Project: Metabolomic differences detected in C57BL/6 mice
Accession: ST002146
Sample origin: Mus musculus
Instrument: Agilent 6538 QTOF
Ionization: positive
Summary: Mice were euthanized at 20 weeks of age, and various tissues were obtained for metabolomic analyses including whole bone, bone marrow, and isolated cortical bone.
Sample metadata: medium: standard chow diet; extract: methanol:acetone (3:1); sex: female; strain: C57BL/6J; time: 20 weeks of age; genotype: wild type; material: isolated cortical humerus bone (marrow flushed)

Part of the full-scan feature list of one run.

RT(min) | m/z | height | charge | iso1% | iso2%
4.43 | 265.031 | 3.1e3 | - | - | -
4.43 | 654.379 | 2.8e3 | - | - | -
4.43 | 370.951 | 2.5e3 | - | - | -
4.43 | 738.956 | 1.8e3 | - | - | -
4.43 | 560.069 | 1.7e3 | - | - | -
4.46 | 146.056 | 8.0e3 | - | - | -
4.46 | 301.049 | 7.8e3 | - | - | -
4.46 | 492.079 | 7.0e3 | - | - | -
4.46 | 285.124 | 5.4e3 | - | - | -
4.46 | 193.120 | 5.1e3 | - | - | -
4.46 | 189.072 | 4.4e3 | - | - | -
4.46 | 144.079 | 4.2e3 | - | - | -
4.46 | 249.058 | 4.2e3 | - | - | -
4.46 | 448.048 | 3.6e3 | - | - | -
4.46 | 231.164 | 3.0e3 | - | - | -
4.46 | 177.042 | 2.9e3 | - | - | -
4.46 | 694.375 | 2.2e3 | - | - | -
4.46 | 281.005 | 2.2e3 | - | - | -
4.46 | 426.064 | 1.8e3 | - | - | -
4.46 | 1297.773 | 1.3e3 | - | - | -
4.46 | 268.257 | 1.3e3 | - | - | -
4.48 | 652.397 | 7.9e3 | 2 | 70 | -
4.48 | 671.914 | 5.1e3 | 2 | 62 | -
4.48 | 113.105 | 4.7e3 | - | - | -
4.48 | 649.912 | 4.3e3 | 2 | 93 | -
4.48 | 757.353 | 3.7e3 | - | - | -
4.48 | 746.947 | 2.4e3 | - | - | -
4.48 | 305.148 | 1.7e3 | - | - | -
4.50 | 205.153 | 7.3e3 | - | - | -
4.50 | 178.020 | 5.9e3 | - | - | -
4.50 | 257.990 | 4.0e3 | - | - | -
4.50 | 211.047 | 1.7e3 | - | - | -
4.50 | 389.010 | 1.6e3 | - | - | -
4.52 | 267.107 | 7.0e3 | - | - | -
4.52 | 738.455 | 2.6e3 | - | - | -
4.52 | 724.937 | 2.0e3 | - | - | -
4.52 | 520.030 | 1.8e3 | - | - | -
4.52 | 294.997 | 1.5e3 | - | - | -
4.55 | 453.164 | 6.5e3 | - | - | -
4.55 | 194.015 | 4.0e3 | - | - | -
4.55 | 373.037 | 2.5e3 | - | - | -
4.55 | 390.912 | 2.3e3 | - | - | -
4.55 | 732.927 | 1.6e3 | - | - | -
4.57 | 692.369 | 6.3e3 | 2 | 69 | -
4.57 | 339.009 | 5.5e3 | - | - | -
4.57 | 685.377 | 3.6e3 | - | - | -
4.57 | 423.984 | 1.6e3 | - | - | -
4.57 | 374.934 | 1.5e3 | - | - | -
4.57 | 317.984 | 1.3e3 | - | - | -
4.57 | 213.144 | 1.2e3 | - | - | -
4.59 | 684.385 | 8.2e3 | 2 | 95 | -
4.59 | 673.917 | 3.5e3 | - | - | -
4.59 | 681.904 | 3.1e3 | - | - | -
4.59 | 251.132 | 2.9e3 | - | - | -
4.59 | 465.215 | 2.7e3 | - | - | -
4.59 | 139.910 | 2.0e3 | - | - | -
4.59 | 687.929 | 1.8e3 | - | - | -
4.59 | 254.244 | 1.7e3 | - | - | -
4.59 | 713.400 | 1.4e3 | - | - | -
4.61 | 676.393 | 6.0e3 | 2 | 57 | -
4.61 | 240.241 | 5.2e3 | - | - | -
4.61 | 217.103 | 4.6e3 | - | - | -
4.61 | 171.032 | 4.2e3 | - | - | -
4.61 | 400.174 | 3.7e3 | - | - | -
4.61 | 396.966 | 3.0e3 | - | - | -
4.61 | 380.992 | 2.5e3 | - | - | -
4.61 | 454.164 | 2.5e3 | - | - | -
4.61 | 923.612 | 1.6e3 | - | - | -
4.61 | 895.578 | 1.3e3 | - | - | -
4.61 | 397.139 | 1.3e3 | - | - | -
4.61 | 233.996 | 1.3e3 | - | - | -
4.61 | 445.263 | 1.1e3 | - | - | -
4.61 | 803.477 | 1.1e3 | - | - | -
4.64 | 285.124 | 8.3e3 | - | - | -
4.64 | 307.108 | 4.5e3 | - | - | -
4.64 | 693.926 | 2.4e3 | - | - | -
4.64 | 247.135 | 1.6e3 | - | - | -
4.64 | 307.925 | 1.2e3 | - | - | -
4.66 | 373.212 | 3.7e3 | - | - | -
4.66 | 760.467 | 2.7e3 | - | - | -
4.66 | 437.183 | 1.6e3 | - | - | -
4.66 | 392.909 | 1.3e3 | - | - | -
4.66 | 371.159 | 1.3e3 | - | - | -
4.68 | 671.932 | 8.7e3 | 2 | 78 | -
4.68 | 203.135 | 8.6e3 | - | - | -
4.68 | 679.916 | 6.2e3 | 2 | 64 | -
4.68 | 457.268 | 3.1e3 | - | - | -
4.68 | 190.102 | 2.0e3 | - | - | -
4.68 | 752.986 | 1.3e3 | - | - | -
4.71 | 242.012 | 7.9e3 | - | - | -
4.71 | 393.323 | 5.9e3 | 2 | 35 | -
4.71 | 487.276 | 4.3e3 | - | - | -
4.71 | 785.646 | 3.8e3 | - | - | -
4.71 | 762.492 | 3.7e3 | 1 | 59 | -
4.71 | 230.155 | 3.7e3 | - | - | -
4.71 | 149.055 | 3.6e3 | - | - | -
4.71 | 511.271 | 3.2e3 | - | - | -
4.71 | 533.254 | 2.8e3 | - | - | -
4.71 | 858.495 | 2.3e3 | 1 | 71 | -
4.71 | 153.133 | 1.5e3 | - | - | -
